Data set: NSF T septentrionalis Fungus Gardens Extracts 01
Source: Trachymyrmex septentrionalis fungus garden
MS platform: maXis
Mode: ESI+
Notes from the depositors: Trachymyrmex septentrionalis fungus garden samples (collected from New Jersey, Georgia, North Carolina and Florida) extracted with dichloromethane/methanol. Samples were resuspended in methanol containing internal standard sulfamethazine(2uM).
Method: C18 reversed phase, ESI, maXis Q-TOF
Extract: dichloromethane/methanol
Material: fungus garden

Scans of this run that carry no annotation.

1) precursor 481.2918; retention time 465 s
```
481.2977 Th / 1000
479.3427 Th / 265
448.2574 Th / 106
438.3129 Th / 90
426.8473 Th / 104
421.2613 Th / 90
393.2662 Th / 96
391.3323 Th / 101
384.3405 Th / 99
381.0004 Th / 87
369.2340 Th / 94
355.2215 Th / 832
338.1817 Th / 134
335.1912 Th / 104
328.0914 Th / 128
325.2143 Th / 128
321.0372 Th / 137
310.2870 Th / 121
303.7998 Th / 126
291.2018 Th / 106
289.2131 Th / 162
257.0965 Th / 109
249.0186 Th / 91
236.0837 Th / 195
234.1101 Th / 112
230.1134 Th / 110
217.1889 Th / 106
187.0409 Th / 94
```

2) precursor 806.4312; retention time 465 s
```
806.4287 Th / 1000
757.4525 Th / 78
746.4096 Th / 136
733.3171 Th / 91
720.9928 Th / 71
687.3833 Th / 72
685.0463 Th / 72
642.6230 Th / 78
634.2947 Th / 70
605.4507 Th / 78
584.3046 Th / 70
517.3719 Th / 66
481.2921 Th / 120
469.2998 Th / 70
450.2426 Th / 81
431.7799 Th / 86
401.2750 Th / 129
383.2231 Th / 65
372.2276 Th / 90
356.2275 Th / 84
319.2030 Th / 81
280.2111 Th / 68
267.1688 Th / 77
266.1818 Th / 66
255.1892 Th / 67
215.1407 Th / 75
199.1453 Th / 82
184.0701 Th / 90
```

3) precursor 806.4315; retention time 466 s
```
806.4296 Th / 1000
804.5163 Th / 82
804.4753 Th / 106
749.3632 Th / 65
746.4211 Th / 224
707.4727 Th / 53
686.3907 Th / 102
649.0502 Th / 56
581.3200 Th / 51
561.2366 Th / 67
539.4974 Th / 53
516.3123 Th / 53
450.2530 Th / 60
419.2919 Th / 63
390.2210 Th / 111
371.1823 Th / 56
369.2771 Th / 62
367.1603 Th / 50
349.2100 Th / 64
325.2897 Th / 53
312.2155 Th / 57
310.7785 Th / 86
302.2106 Th / 68
286.2202 Th / 70
207.0944 Th / 54
205.1185 Th / 67
189.0984 Th / 61
183.1156 Th / 56
```

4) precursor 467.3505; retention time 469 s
```
467.3525 Th / 1000
465.3000 Th / 87
381.2822 Th / 38
302.0666 Th / 84
301.0755 Th / 95
299.0582 Th / 91
293.1922 Th / 80
283.0522 Th / 89
281.2208 Th / 108
265.0074 Th / 96
227.0410 Th / 96
227.0093 Th / 57
216.1655 Th / 83
216.1169 Th / 81
215.1858 Th / 120
207.0324 Th / 40
189.1357 Th / 103
173.1415 Th / 32
```

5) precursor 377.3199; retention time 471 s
```
377.3176 Th / 1000
375.2806 Th / 22
375.2149 Th / 26
355.1863 Th / 11
308.2370 Th / 25
306.2368 Th / 20
292.2312 Th / 40
266.1945 Th / 34
253.1951 Th / 136
251.1815 Th / 47
239.1759 Th / 31
238.1713 Th / 28
237.1629 Th / 97
225.1619 Th / 95
224.1526 Th / 29
213.1593 Th / 34
212.1574 Th / 46
209.1288 Th / 64
205.1902 Th / 20
199.1485 Th / 205
197.1465 Th / 70
197.1278 Th / 115
195.1201 Th / 18
189.1651 Th / 43
183.1174 Th / 38
172.1159 Th / 38
171.1145 Th / 74
```

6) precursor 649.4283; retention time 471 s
```
649.4308 Th / 1000
647.4034 Th / 79
637.3237 Th / 84
634.2896 Th / 77
633.4200 Th / 73
631.4125 Th / 72
619.4279 Th / 75
609.2379 Th / 83
607.2443 Th / 73
591.3057 Th / 231
590.3529 Th / 75
579.2162 Th / 72
550.4372 Th / 77
516.4346 Th / 71
502.6645 Th / 82
497.3104 Th / 78
487.1650 Th / 76
483.3600 Th / 87
411.7429 Th / 83
393.2986 Th / 74
351.1735 Th / 82
315.2337 Th / 74
311.2139 Th / 111
306.1695 Th / 104
264.2795 Th / 96
247.1333 Th / 120
220.1020 Th / 85
213.1617 Th / 83
```

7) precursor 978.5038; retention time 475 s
```
978.5051 Th / 1000
976.4900 Th / 73
975.6337 Th / 60
919.5042 Th / 73
918.4678 Th / 139
857.4521 Th / 68
806.3509 Th / 112
724.3416 Th / 93
676.3029 Th / 66
555.2920 Th / 60
525.2924 Th / 68
521.3328 Th / 64
499.3459 Th / 65
479.3335 Th / 79
474.1898 Th / 60
425.2572 Th / 116
424.2470 Th / 75
386.2882 Th / 68
375.1161 Th / 59
367.2885 Th / 73
283.1343 Th / 88
279.2284 Th / 59
268.1615 Th / 105
248.1393 Th / 66
243.9566 Th / 90
199.0649 Th / 69
187.1471 Th / 75
181.1152 Th / 62
```

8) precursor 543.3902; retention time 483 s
```
357.2928 Th / 33
329.2541 Th / 55
290.1935 Th / 50
289.1921 Th / 342
262.1991 Th / 140
261.1949 Th / 1000
256.2118 Th / 40
255.2052 Th / 201
228.2149 Th / 48
227.2105 Th / 543
```

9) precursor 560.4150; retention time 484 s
```
558.6005 Th / 93
544.4544 Th / 149
528.3972 Th / 83
524.2892 Th / 96
522.3472 Th / 96
501.3246 Th / 155
499.3673 Th / 113
498.2881 Th / 86
487.3153 Th / 101
453.3527 Th / 113
433.4212 Th / 108
421.3691 Th / 95
385.3098 Th / 128
385.2728 Th / 202
357.2888 Th / 86
357.2556 Th / 84
329.2841 Th / 129
314.1162 Th / 93
290.1923 Th / 253
289.1943 Th / 573
263.0638 Th / 102
262.1964 Th / 87
261.1963 Th / 1000
255.2067 Th / 195
227.2107 Th / 241
225.1591 Th / 150
184.0759 Th / 153
181.0934 Th / 107
```

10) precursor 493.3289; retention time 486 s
```
493.3266 Th / 1000
491.3171 Th / 84
478.3396 Th / 84
477.3304 Th / 49
467.2063 Th / 55
452.3267 Th / 68
445.3341 Th / 92
437.2187 Th / 60
435.2563 Th / 52
433.2610 Th / 60
411.2762 Th / 46
391.1731 Th / 79
383.3049 Th / 49
381.2024 Th / 59
380.2609 Th / 46
353.2479 Th / 94
344.2702 Th / 58
340.0564 Th / 64
324.1017 Th / 64
285.1851 Th / 53
283.2114 Th / 61
271.1624 Th / 50
259.0796 Th / 70
249.1579 Th / 96
216.1528 Th / 75
205.1014 Th / 54
205.0515 Th / 51
200.1414 Th / 58
```

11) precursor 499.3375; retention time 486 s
```
499.3373 Th / 1000
497.4504 Th / 50
497.3877 Th / 64
497.3228 Th / 90
497.2838 Th / 63
481.3200 Th / 57
479.3466 Th / 80
441.3011 Th / 50
437.2659 Th / 61
402.3687 Th / 50
402.2303 Th / 85
387.2852 Th / 63
382.3213 Th / 55
375.8341 Th / 63
346.1568 Th / 67
345.1923 Th / 58
340.2350 Th / 48
335.2020 Th / 62
301.1586 Th / 67
294.1331 Th / 75
253.0406 Th / 50
215.1498 Th / 66
213.1516 Th / 55
211.0948 Th / 47
211.0642 Th / 56
209.1293 Th / 51
191.2126 Th / 66
177.1601 Th / 51
```

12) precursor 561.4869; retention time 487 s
```
561.4922 Th / 618
544.4752 Th / 425
543.4713 Th / 367
525.4700 Th / 330
509.4612 Th / 176
473.4120 Th / 209
463.3777 Th / 188
431.3871 Th / 194
420.3171 Th / 188
403.3570 Th / 312
363.3336 Th / 176
337.2116 Th / 217
335.2885 Th / 176
331.3051 Th / 199
321.2788 Th / 257
319.1982 Th / 223
293.2480 Th / 190
279.2296 Th / 229
263.2377 Th / 684
263.0934 Th / 171
261.2181 Th / 193
246.2335 Th / 190
245.2247 Th / 1000
221.2263 Th / 356
221.1655 Th / 171
193.1602 Th / 226
189.1650 Th / 327
175.1505 Th / 170
```

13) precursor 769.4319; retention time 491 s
```
767.4839 Th / 40
767.4018 Th / 47
619.3298 Th / 42
525.3744 Th / 59
426.3369 Th / 63
425.3383 Th / 130
411.2765 Th / 44
407.3304 Th / 196
376.3128 Th / 75
375.2093 Th / 47
343.1492 Th / 38
331.2619 Th / 42
308.9448 Th / 40
277.2174 Th / 39
258.0556 Th / 43
255.1411 Th / 39
241.0524 Th / 44
215.1785 Th / 87
215.1413 Th / 40
213.1602 Th / 44
211.1454 Th / 38
203.1808 Th / 75
203.1409 Th / 54
201.1662 Th / 80
191.1317 Th / 37
184.0720 Th / 38
178.0577 Th / 90
177.0539 Th / 1000
```

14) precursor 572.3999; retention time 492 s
```
570.4775 Th / 266
570.3950 Th / 353
569.3310 Th / 152
564.3875 Th / 250
563.3804 Th / 410
506.3459 Th / 148
505.3273 Th / 662
465.2332 Th / 161
450.4016 Th / 156
447.2889 Th / 617
390.2585 Th / 184
389.2475 Th / 260
370.3882 Th / 192
370.3495 Th / 230
369.3526 Th / 1000
368.3541 Th / 594
358.2133 Th / 167
358.1644 Th / 150
348.2678 Th / 211
331.7412 Th / 163
311.2918 Th / 247
290.1935 Th / 175
267.1428 Th / 199
266.1370 Th / 260
261.2181 Th / 156
236.1432 Th / 175
219.1703 Th / 152
203.1892 Th / 171
```

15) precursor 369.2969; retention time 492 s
```
369.2949 Th / 466
367.4055 Th / 1000
341.3171 Th / 61
334.1400 Th / 81
324.3179 Th / 86
285.3000 Th / 73
284.0989 Th / 79
229.1340 Th / 92
219.9849 Th / 57
219.1697 Th / 210
203.1387 Th / 180
194.1205 Th / 71
```

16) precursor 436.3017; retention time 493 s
```
436.3048 Th / 1000
404.4304 Th / 106
379.2097 Th / 81
351.2115 Th / 95
325.1774 Th / 97
324.8001 Th / 47
324.1770 Th / 991
320.1324 Th / 134
319.1942 Th / 128
285.2242 Th / 41
283.2109 Th / 158
280.9796 Th / 117
278.1679 Th / 88
266.1414 Th / 77
259.2416 Th / 305
229.1988 Th / 125
227.2224 Th / 61
225.1642 Th / 94
224.2793 Th / 44
219.1681 Th / 119
217.2025 Th / 137
214.0515 Th / 77
213.0602 Th / 89
203.1778 Th / 100
191.1775 Th / 64
177.1593 Th / 67
177.0916 Th / 114
```

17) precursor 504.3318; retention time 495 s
```
504.3251 Th / 1000
502.3036 Th / 163
501.3568 Th / 332
486.4781 Th / 123
465.1057 Th / 188
463.3174 Th / 138
446.3378 Th / 133
445.3123 Th / 206
393.2144 Th / 225
392.1950 Th / 369
373.3335 Th / 125
366.3303 Th / 121
347.2986 Th / 119
335.2636 Th / 199
332.1826 Th / 157
261.1562 Th / 224
254.1368 Th / 144
251.1297 Th / 161
243.1027 Th / 133
237.1408 Th / 153
237.0748 Th / 119
236.1384 Th / 358
221.1902 Th / 142
217.1957 Th / 140
197.0791 Th / 212
195.1196 Th / 165
188.1460 Th / 169
179.0744 Th / 201
```

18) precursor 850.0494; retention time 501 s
```
848.4914 Th / 122
818.4946 Th / 32
810.0064 Th / 48
809.0086 Th / 198
808.0018 Th / 1000
807.8709 Th / 46
794.4517 Th / 35
788.4615 Th / 46
764.4926 Th / 36
660.3007 Th / 42
608.3746 Th / 38
584.5511 Th / 34
575.5377 Th / 36
562.9877 Th / 32
555.3610 Th / 32
522.1831 Th / 36
495.3180 Th / 57
463.3334 Th / 38
457.3220 Th / 34
429.3749 Th / 38
424.2780 Th / 32
423.2661 Th / 41
422.1937 Th / 36
411.2818 Th / 48
383.2087 Th / 36
299.2596 Th / 36
245.0564 Th / 31
206.1509 Th / 50
```

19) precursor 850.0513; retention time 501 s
```
848.4725 Th / 181
847.5927 Th / 62
815.5294 Th / 40
809.0043 Th / 119
808.0034 Th / 1000
791.5458 Th / 40
788.4622 Th / 103
758.3524 Th / 44
681.4625 Th / 62
648.3334 Th / 56
613.3921 Th / 49
597.4913 Th / 40
593.2692 Th / 40
529.4537 Th / 49
528.1306 Th / 40
518.7863 Th / 42
493.3230 Th / 47
481.3287 Th / 43
443.0822 Th / 40
411.0882 Th / 49
400.2015 Th / 44
365.2663 Th / 44
313.2181 Th / 48
275.2411 Th / 52
221.1103 Th / 40
211.1612 Th / 39
196.8638 Th / 41
184.0716 Th / 48
```

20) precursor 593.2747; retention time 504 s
```
593.2776 Th / 1000
591.3682 Th / 231
591.2704 Th / 38
590.3640 Th / 354
535.2659 Th / 31
534.2521 Th / 50
533.2587 Th / 147
532.3414 Th / 31
531.3437 Th / 89
530.3445 Th / 278
478.2380 Th / 53
474.2346 Th / 24
470.3163 Th / 64
462.2406 Th / 24
460.2256 Th / 35
418.2172 Th / 83
358.2003 Th / 39
307.1804 Th / 27
298.1636 Th / 34
285.1928 Th / 24
280.1557 Th / 50
263.1467 Th / 35
262.1446 Th / 73
244.1325 Th / 24
235.1384 Th / 26
234.1475 Th / 52
217.1396 Th / 22
216.1398 Th / 35
```

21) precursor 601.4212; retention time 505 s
```
599.4109 Th / 375
581.4127 Th / 281
563.3820 Th / 324
544.4247 Th / 213
543.6240 Th / 203
543.3740 Th / 801
522.3996 Th / 291
521.3989 Th / 249
508.3894 Th / 189
506.3304 Th / 242
505.3347 Th / 1000
497.3548 Th / 378
491.2650 Th / 191
484.3397 Th / 196
482.3652 Th / 223
469.2949 Th / 218
447.2924 Th / 835
409.2644 Th / 380
389.2498 Th / 453
367.1571 Th / 191
363.2299 Th / 198
354.2918 Th / 240
325.2117 Th / 194
309.1927 Th / 218
277.2115 Th / 240
257.1062 Th / 232
255.1720 Th / 228
245.1608 Th / 198
```

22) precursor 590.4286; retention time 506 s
```
588.4218 Th / 200
588.3588 Th / 366
571.5529 Th / 202
570.5259 Th / 362
569.5351 Th / 290
555.3657 Th / 162
554.4310 Th / 370
533.2509 Th / 190
531.4167 Th / 220
531.3504 Th / 302
530.3517 Th / 1000
426.3387 Th / 166
418.3004 Th / 188
406.3012 Th / 200
399.3275 Th / 162
391.2038 Th / 168
388.2438 Th / 176
353.3195 Th / 164
331.2105 Th / 236
298.1634 Th / 174
294.2480 Th / 174
280.1512 Th / 850
263.1472 Th / 164
262.1444 Th / 674
243.1050 Th / 168
237.1452 Th / 170
234.1529 Th / 190
177.1238 Th / 176
```

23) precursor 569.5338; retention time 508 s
```
569.5262 Th / 1000
567.4691 Th / 96
566.4976 Th / 133
533.4868 Th / 91
508.3469 Th / 107
464.3066 Th / 113
417.3007 Th / 134
389.2502 Th / 92
335.1781 Th / 97
332.3155 Th / 94
331.2965 Th / 121
331.2168 Th / 340
331.1316 Th / 78
329.2139 Th / 84
315.2436 Th / 117
315.1747 Th / 135
314.3218 Th / 117
310.2664 Th / 97
284.3022 Th / 126
281.1398 Th / 90
277.1382 Th / 90
262.1444 Th / 84
261.1516 Th / 100
252.0856 Th / 109
234.1490 Th / 86
231.1312 Th / 92
216.1333 Th / 103
193.0807 Th / 85
```

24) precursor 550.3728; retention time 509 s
```
550.3680 Th / 661
548.2226 Th / 279
545.0364 Th / 241
505.2538 Th / 279
503.2380 Th / 431
494.2257 Th / 247
491.3462 Th / 259
491.2880 Th / 310
489.3156 Th / 290
489.2646 Th / 299
489.2216 Th / 675
477.2632 Th / 382
460.2645 Th / 259
379.2745 Th / 253
378.2229 Th / 638
377.1924 Th / 396
347.1276 Th / 290
336.1812 Th / 374
332.1665 Th / 336
322.1653 Th / 690
276.1524 Th / 465
259.1624 Th / 236
258.1505 Th / 1000
242.1038 Th / 253
235.1264 Th / 465
223.0628 Th / 233
217.1214 Th / 339
214.1466 Th / 236
```

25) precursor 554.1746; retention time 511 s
```
551.4764 Th / 97
537.3466 Th / 102
373.0736 Th / 215
371.0991 Th / 208
359.0362 Th / 104
357.0618 Th / 270
356.0671 Th / 311
355.0691 Th / 765
305.1496 Th / 147
303.0202 Th / 245
301.0703 Th / 107
300.0676 Th / 433
299.0610 Th / 935
286.0111 Th / 155
285.0104 Th / 613
283.0319 Th / 211
282.0592 Th / 101
281.0502 Th / 198
277.1671 Th / 183
267.0013 Th / 121
250.9913 Th / 114
248.1259 Th / 96
233.2181 Th / 108
227.0335 Th / 333
226.0489 Th / 119
225.0422 Th / 1000
223.0630 Th / 662
199.1408 Th / 101
```

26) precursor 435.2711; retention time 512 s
```
435.2723 Th / 1000
432.2997 Th / 92
390.3439 Th / 67
352.2812 Th / 78
324.1515 Th / 105
323.1490 Th / 369
251.1832 Th / 125
227.1790 Th / 55
215.1734 Th / 128
202.1205 Th / 147
```

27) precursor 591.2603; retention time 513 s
```
591.2584 Th / 1000
589.4172 Th / 53
564.3005 Th / 21
563.2125 Th / 25
534.2556 Th / 59
533.2524 Th / 130
532.2460 Th / 165
531.5770 Th / 26
531.2373 Th / 490
514.1863 Th / 33
505.2138 Th / 40
502.2399 Th / 21
486.2240 Th / 25
482.2838 Th / 22
475.2874 Th / 29
475.2489 Th / 42
470.6620 Th / 26
357.1908 Th / 26
343.2050 Th / 25
323.1666 Th / 23
309.2818 Th / 27
304.1511 Th / 21
291.1935 Th / 26
270.1903 Th / 24
249.1069 Th / 21
223.1006 Th / 24
203.1754 Th / 25
195.1584 Th / 25
```

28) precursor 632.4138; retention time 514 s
```
632.4131 Th / 1000
629.4620 Th / 108
612.4822 Th / 83
574.3936 Th / 82
573.3876 Th / 160
572.4470 Th / 100
572.3870 Th / 343
570.3756 Th / 137
561.4123 Th / 85
520.2766 Th / 191
518.2939 Th / 93
491.3321 Th / 101
460.2716 Th / 381
375.2357 Th / 94
369.1889 Th / 82
351.1083 Th / 109
335.2188 Th / 139
325.1469 Th / 86
318.2497 Th / 104
313.2047 Th / 96
309.2472 Th / 130
309.1477 Th / 136
306.1274 Th / 138
245.2243 Th / 99
227.1865 Th / 110
223.0986 Th / 99
203.1414 Th / 85
191.1799 Th / 89
```

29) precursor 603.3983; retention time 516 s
```
603.3975 Th / 1000
601.4232 Th / 59
522.3917 Th / 57
503.2138 Th / 69
491.2781 Th / 138
473.2800 Th / 95
473.0515 Th / 52
444.2050 Th / 52
431.2494 Th / 106
409.2701 Th / 153
389.2030 Th / 81
371.2051 Th / 58
338.1082 Th / 69
311.1774 Th / 70
309.1662 Th / 65
280.1505 Th / 54
279.2070 Th / 84
264.1560 Th / 90
254.1509 Th / 61
251.1315 Th / 55
245.1693 Th / 57
244.1695 Th / 59
242.1076 Th / 93
241.9928 Th / 65
241.0130 Th / 61
223.1449 Th / 187
193.1152 Th / 67
174.0870 Th / 57
```

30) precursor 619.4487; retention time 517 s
```
619.4450 Th / 110
617.4174 Th / 1000
617.1124 Th / 92
616.7587 Th / 169
611.2359 Th / 97
601.4732 Th / 99
600.5054 Th / 119
585.4854 Th / 119
581.5077 Th / 88
547.4895 Th / 119
462.3943 Th / 101
441.3763 Th / 94
393.2794 Th / 125
381.2870 Th / 107
345.1968 Th / 98
340.2975 Th / 90
339.2603 Th / 89
331.1511 Th / 128
321.1307 Th / 85
317.2051 Th / 94
313.1330 Th / 124
307.1432 Th / 127
295.1896 Th / 88
277.1771 Th / 111
261.1071 Th / 93
253.1240 Th / 105
252.0457 Th / 99
232.2113 Th / 109
```

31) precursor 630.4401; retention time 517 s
```
628.4275 Th / 247
621.4109 Th / 385
616.2866 Th / 274
598.4659 Th / 250
571.3867 Th / 281
569.3862 Th / 247
568.4134 Th / 257
564.3804 Th / 347
563.3766 Th / 597
520.3041 Th / 250
505.3563 Th / 309
476.2303 Th / 333
447.2901 Th / 698
446.2684 Th / 247
422.2546 Th / 368
405.3228 Th / 247
389.2485 Th / 1000
387.2388 Th / 285
369.3189 Th / 292
343.2254 Th / 264
329.1783 Th / 333
325.2111 Th / 257
307.1912 Th / 347
305.2003 Th / 260
215.1573 Th / 260
191.1019 Th / 257
181.0512 Th / 312
173.1302 Th / 285
```

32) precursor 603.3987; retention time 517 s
```
603.4067 Th / 1000
601.4376 Th / 113
547.3429 Th / 110
544.3813 Th / 128
543.3803 Th / 395
542.8484 Th / 84
534.5062 Th / 76
523.3914 Th / 89
492.2628 Th / 125
491.2663 Th / 81
466.3324 Th / 82
442.1213 Th / 81
428.3715 Th / 82
410.2673 Th / 80
409.2786 Th / 178
407.2130 Th / 136
362.1970 Th / 78
361.2074 Th / 207
337.2438 Th / 106
326.2061 Th / 113
325.2081 Th / 197
279.2001 Th / 78
251.1356 Th / 88
242.1054 Th / 84
237.1767 Th / 101
224.0890 Th / 81
177.1332 Th / 89
172.1246 Th / 84
```

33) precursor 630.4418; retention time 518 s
```
630.4382 Th / 467
627.4537 Th / 425
621.4288 Th / 958
610.4303 Th / 472
606.3147 Th / 401
563.3718 Th / 938
543.3753 Th / 562
520.2778 Th / 415
518.9373 Th / 415
506.3313 Th / 656
505.3453 Th / 505
481.2983 Th / 425
470.3185 Th / 439
448.2930 Th / 764
447.3001 Th / 406
429.2859 Th / 486
418.2117 Th / 439
409.3465 Th / 429
396.3008 Th / 458
389.2443 Th / 972
388.2870 Th / 490
371.2393 Th / 840
331.2102 Th / 1000
309.1540 Th / 727
308.1498 Th / 618
251.1865 Th / 566
228.0540 Th / 406
220.0813 Th / 401
```

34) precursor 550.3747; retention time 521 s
```
550.3682 Th / 1000
547.8861 Th / 150
547.3645 Th / 234
534.3591 Th / 184
438.4440 Th / 192
438.2366 Th / 264
434.2709 Th / 250
430.2627 Th / 186
380.2244 Th / 224
379.2271 Th / 278
378.2345 Th / 416
332.2142 Th / 230
323.1564 Th / 194
322.1641 Th / 506
304.1579 Th / 454
286.1317 Th / 182
280.1447 Th / 192
276.1591 Th / 598
247.1333 Th / 158
238.1046 Th / 214
234.1405 Th / 178
221.1154 Th / 164
220.1370 Th / 162
218.1232 Th / 148
217.1278 Th / 322
207.1412 Th / 262
192.0584 Th / 156
190.9758 Th / 168
```

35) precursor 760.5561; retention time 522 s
```
581.4980 Th / 169
580.4878 Th / 179
576.5067 Th / 370
575.5030 Th / 284
562.4786 Th / 189
546.4902 Th / 205
545.4786 Th / 129
544.4720 Th / 142
528.4846 Th / 427
517.4931 Th / 144
504.4799 Th / 135
436.3463 Th / 423
308.2584 Th / 755
292.2612 Th / 330
291.2383 Th / 216
290.2494 Th / 794
278.2454 Th / 201
275.2399 Th / 407
274.2483 Th / 603
273.2181 Th / 404
272.2565 Th / 1000
262.2516 Th / 178
262.2294 Th / 135
261.2215 Th / 166
258.2268 Th / 130
257.2256 Th / 632
254.2487 Th / 164
184.0720 Th / 369
```

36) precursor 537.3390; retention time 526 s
```
537.3383 Th / 1000
535.3309 Th / 198
478.3117 Th / 121
477.3105 Th / 199
473.3112 Th / 123
425.2076 Th / 106
421.2446 Th / 101
366.2610 Th / 135
345.2027 Th / 146
336.2856 Th / 105
318.7552 Th / 118
313.2717 Th / 117
296.1462 Th / 134
282.2764 Th / 108
278.1354 Th / 98
269.1386 Th / 170
255.2111 Th / 97
254.1433 Th / 287
254.1048 Th / 196
251.1433 Th / 111
250.1466 Th / 249
237.1096 Th / 151
236.1287 Th / 454
212.0571 Th / 108
211.0630 Th / 159
191.1199 Th / 103
190.1212 Th / 204
182.1051 Th / 122
```

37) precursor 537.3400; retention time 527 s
```
537.3412 Th / 1000
535.4791 Th / 150
535.3219 Th / 237
519.3881 Th / 86
477.3231 Th / 299
476.3003 Th / 99
423.1934 Th / 150
421.2462 Th / 103
405.2242 Th / 117
381.1876 Th / 80
365.1875 Th / 122
363.1745 Th / 201
359.1389 Th / 78
307.1121 Th / 82
260.2539 Th / 75
249.1189 Th / 75
236.1317 Th / 143
229.0811 Th / 86
227.0903 Th / 99
225.1074 Th / 84
214.0899 Th / 116
213.0775 Th / 353
211.0939 Th / 82
211.0612 Th / 86
209.1088 Th / 79
208.1273 Th / 94
193.0843 Th / 116
171.1095 Th / 106
```

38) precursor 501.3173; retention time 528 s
```
501.3182 Th / 1000
499.3372 Th / 16
499.2922 Th / 14
498.4142 Th / 9
486.4379 Th / 13
486.3498 Th / 11
481.3290 Th / 9
480.3304 Th / 11
457.2788 Th / 8
454.3308 Th / 17
435.2980 Th / 14
426.3668 Th / 14
425.3444 Th / 9
400.2557 Th / 11
389.1680 Th / 8
349.2555 Th / 14
297.1308 Th / 11
285.7940 Th / 16
275.1997 Th / 11
271.1762 Th / 11
269.0762 Th / 12
242.1548 Th / 16
230.0844 Th / 9
229.1208 Th / 11
224.9846 Th / 19
204.1775 Th / 21
197.1328 Th / 9
177.0938 Th / 13
```

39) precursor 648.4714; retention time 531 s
```
646.4229 Th / 1000
645.4471 Th / 338
631.4388 Th / 236
609.5834 Th / 212
590.4040 Th / 450
588.3858 Th / 272
587.3431 Th / 224
569.4314 Th / 209
568.4143 Th / 443
510.4963 Th / 250
478.2849 Th / 316
476.3766 Th / 214
456.3250 Th / 275
455.3190 Th / 195
426.3130 Th / 182
368.2863 Th / 197
367.2525 Th / 187
364.3536 Th / 248
354.2265 Th / 187
353.2404 Th / 238
309.2190 Th / 302
309.0860 Th / 195
283.2828 Th / 285
265.1314 Th / 214
263.1692 Th / 219
224.0967 Th / 258
184.1193 Th / 224
173.1300 Th / 250
```

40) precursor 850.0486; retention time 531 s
```
848.4572 Th / 41
847.6248 Th / 95
847.5459 Th / 66
847.4745 Th / 78
810.0115 Th / 78
809.0519 Th / 83
808.9925 Th / 133
808.0062 Th / 1000
799.5334 Th / 65
790.5066 Th / 47
789.4736 Th / 67
667.6394 Th / 50
577.3112 Th / 40
575.5023 Th / 77
539.3467 Th / 51
465.3090 Th / 65
459.3115 Th / 41
404.1780 Th / 59
386.3691 Th / 48
380.1824 Th / 41
329.1883 Th / 75
287.1508 Th / 39
249.1428 Th / 48
245.1489 Th / 49
244.1805 Th / 46
244.1399 Th / 50
203.0716 Th / 52
173.1351 Th / 41
```

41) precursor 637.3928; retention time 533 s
```
637.3892 Th / 728
635.4244 Th / 51
635.3731 Th / 128
578.3704 Th / 66
577.3708 Th / 104
576.3511 Th / 34
557.2405 Th / 35
549.3301 Th / 35
525.3541 Th / 35
525.2624 Th / 63
523.3707 Th / 40
500.4622 Th / 32
465.2453 Th / 63
353.1207 Th / 94
325.2467 Th / 42
294.2040 Th / 36
293.1639 Th / 35
280.1833 Th / 32
273.1663 Th / 41
271.1125 Th / 140
269.2354 Th / 33
237.0693 Th / 73
233.1461 Th / 41
221.1302 Th / 34
212.0973 Th / 34
211.0963 Th / 1000
209.0809 Th / 72
193.0852 Th / 68
```

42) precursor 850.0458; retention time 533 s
```
847.4938 Th / 46
846.6423 Th / 92
831.4554 Th / 44
808.9948 Th / 74
807.9987 Th / 1000
791.4989 Th / 78
790.4749 Th / 59
789.4747 Th / 164
745.5098 Th / 45
706.0289 Th / 53
645.4658 Th / 44
595.3489 Th / 46
581.3615 Th / 48
497.1611 Th / 55
481.3326 Th / 47
439.3153 Th / 65
417.2975 Th / 44
404.1889 Th / 49
394.3729 Th / 46
323.2050 Th / 47
311.2042 Th / 54
293.2116 Th / 55
288.1994 Th / 56
285.1854 Th / 54
271.1623 Th / 49
244.8436 Th / 45
219.1725 Th / 43
203.0923 Th / 71
```

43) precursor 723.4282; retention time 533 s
```
723.4291 Th / 1000
721.5648 Th / 142
721.4451 Th / 163
720.4387 Th / 195
666.4796 Th / 158
665.4868 Th / 155
663.4208 Th / 441
645.4800 Th / 117
551.2828 Th / 239
520.5182 Th / 156
447.1098 Th / 117
439.3531 Th / 126
357.1293 Th / 153
351.1732 Th / 128
338.2404 Th / 141
335.1675 Th / 134
334.1958 Th / 188
298.1379 Th / 150
297.1356 Th / 501
294.1747 Th / 224
290.1705 Th / 123
267.1505 Th / 143
263.1335 Th / 152
257.2333 Th / 113
256.1268 Th / 234
237.1108 Th / 930
221.0500 Th / 117
183.1182 Th / 145
```

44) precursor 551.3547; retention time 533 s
```
551.3513 Th / 1000
549.4848 Th / 59
510.8698 Th / 25
505.2850 Th / 23
492.3568 Th / 46
491.3309 Th / 162
446.3448 Th / 22
442.4585 Th / 27
440.2301 Th / 128
439.2303 Th / 257
438.4271 Th / 27
437.2084 Th / 26
434.2145 Th / 23
423.3557 Th / 34
422.3271 Th / 24
379.2060 Th / 65
328.0965 Th / 37
327.1032 Th / 45
298.1198 Th / 28
294.1770 Th / 23
279.2089 Th / 27
267.0824 Th / 52
233.1331 Th / 28
232.1084 Th / 23
228.1350 Th / 24
215.1435 Th / 29
209.1296 Th / 26
185.0827 Th / 218
```

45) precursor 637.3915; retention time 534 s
```
637.3892 Th / 642
635.3726 Th / 366
579.2488 Th / 84
577.3782 Th / 197
576.3896 Th / 287
574.3799 Th / 70
554.3961 Th / 93
548.3862 Th / 97
525.2759 Th / 156
506.2164 Th / 74
472.3539 Th / 71
465.2355 Th / 127
455.3451 Th / 75
434.0710 Th / 100
381.2808 Th / 112
306.1022 Th / 68
298.1841 Th / 78
292.1512 Th / 274
276.0625 Th / 98
271.1191 Th / 344
234.0940 Th / 73
222.0814 Th / 71
219.1722 Th / 140
212.0977 Th / 151
211.0956 Th / 1000
209.1012 Th / 117
193.0848 Th / 178
178.1196 Th / 70
```

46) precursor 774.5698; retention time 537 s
```
770.5402 Th / 170
594.5005 Th / 262
576.4991 Th / 204
561.4990 Th / 236
560.5086 Th / 289
546.4826 Th / 220
497.3225 Th / 166
423.2572 Th / 167
350.3045 Th / 178
337.0291 Th / 187
326.3030 Th / 172
318.1369 Th / 187
311.2279 Th / 217
308.2574 Th / 696
292.2592 Th / 437
292.2438 Th / 315
290.2520 Th / 442
286.2736 Th / 1000
278.2523 Th / 286
275.2332 Th / 309
274.2538 Th / 486
274.2276 Th / 260
261.2223 Th / 294
257.2238 Th / 264
246.2423 Th / 246
245.2263 Th / 283
239.2352 Th / 203
184.0752 Th / 520
```

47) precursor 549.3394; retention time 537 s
```
549.3364 Th / 1000
547.4297 Th / 83
523.9496 Th / 109
491.3376 Th / 237
489.3143 Th / 161
440.2334 Th / 68
439.2206 Th / 205
438.2278 Th / 161
437.2116 Th / 596
379.2085 Th / 220
378.1981 Th / 200
377.1893 Th / 315
376.1878 Th / 169
355.2504 Th / 69
326.0905 Th / 96
325.0965 Th / 83
325.0711 Th / 69
323.1024 Th / 60
265.0672 Th / 91
252.0413 Th / 87
251.1222 Th / 73
219.1416 Th / 75
204.0411 Th / 61
198.1079 Th / 61
189.0849 Th / 66
186.0908 Th / 69
185.0799 Th / 268
183.0645 Th / 318
```

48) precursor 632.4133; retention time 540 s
```
632.4103 Th / 1000
630.4000 Th / 158
629.3998 Th / 123
576.3470 Th / 51
573.3876 Th / 111
572.3891 Th / 398
541.3365 Th / 51
520.2839 Th / 62
461.2808 Th / 40
460.2621 Th / 71
308.1503 Th / 199
305.1799 Th / 60
299.2147 Th / 41
294.1769 Th / 44
293.1745 Th / 312
290.1379 Th / 45
280.1584 Th / 49
266.1393 Th / 67
263.1429 Th / 36
262.1401 Th / 36
251.1258 Th / 38
223.0909 Th / 53
221.1118 Th / 56
211.0968 Th / 258
205.0999 Th / 47
202.1212 Th / 37
193.1089 Th / 39
193.0848 Th / 56
```

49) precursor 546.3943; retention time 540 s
```
544.5349 Th / 152
544.4278 Th / 742
544.3683 Th / 294
543.4204 Th / 348
495.3048 Th / 157
489.3125 Th / 300
438.2641 Th / 181
435.2539 Th / 157
434.2580 Th / 1000
432.2423 Th / 317
432.1775 Th / 180
377.1869 Th / 305
362.2166 Th / 200
305.1635 Th / 157
295.1500 Th / 154
269.1051 Th / 144
266.1493 Th / 169
264.1326 Th / 185
259.1359 Th / 146
241.1553 Th / 220
235.1323 Th / 154
233.1858 Th / 169
227.0889 Th / 161
205.1222 Th / 156
201.1668 Th / 146
185.0840 Th / 163
183.1191 Th / 178
183.0659 Th / 257
```

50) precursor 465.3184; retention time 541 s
```
465.3215 Th / 1000
463.4632 Th / 69
463.3706 Th / 98
463.3053 Th / 691
462.4161 Th / 194
431.8087 Th / 102
429.3468 Th / 124
427.2666 Th / 109
415.3915 Th / 124
405.3041 Th / 124
392.4229 Th / 115
385.2305 Th / 71
383.0174 Th / 88
366.4021 Th / 94
363.2215 Th / 103
353.1986 Th / 393
352.1822 Th / 69
351.2867 Th / 137
351.1865 Th / 102
345.2240 Th / 91
294.2337 Th / 94
278.2459 Th / 79
277.1375 Th / 135
271.1950 Th / 94
268.8716 Th / 111
222.0521 Th / 130
219.1754 Th / 115
179.1413 Th / 92
```

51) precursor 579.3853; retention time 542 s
```
579.3857 Th / 1000
577.4366 Th / 77
577.3721 Th / 566
576.3620 Th / 37
525.3677 Th / 38
468.2649 Th / 66
467.2576 Th / 196
466.2425 Th / 152
465.2419 Th / 381
460.3227 Th / 35
459.2225 Th / 34
449.2388 Th / 43
447.2334 Th / 42
446.2477 Th / 34
428.2026 Th / 39
361.2362 Th / 35
355.1329 Th / 57
354.1125 Th / 42
336.1183 Th / 37
335.1089 Th / 37
323.2221 Th / 39
311.1327 Th / 39
269.1648 Th / 48
268.1591 Th / 39
231.0961 Th / 37
227.1084 Th / 49
226.1114 Th / 46
187.1534 Th / 46
```
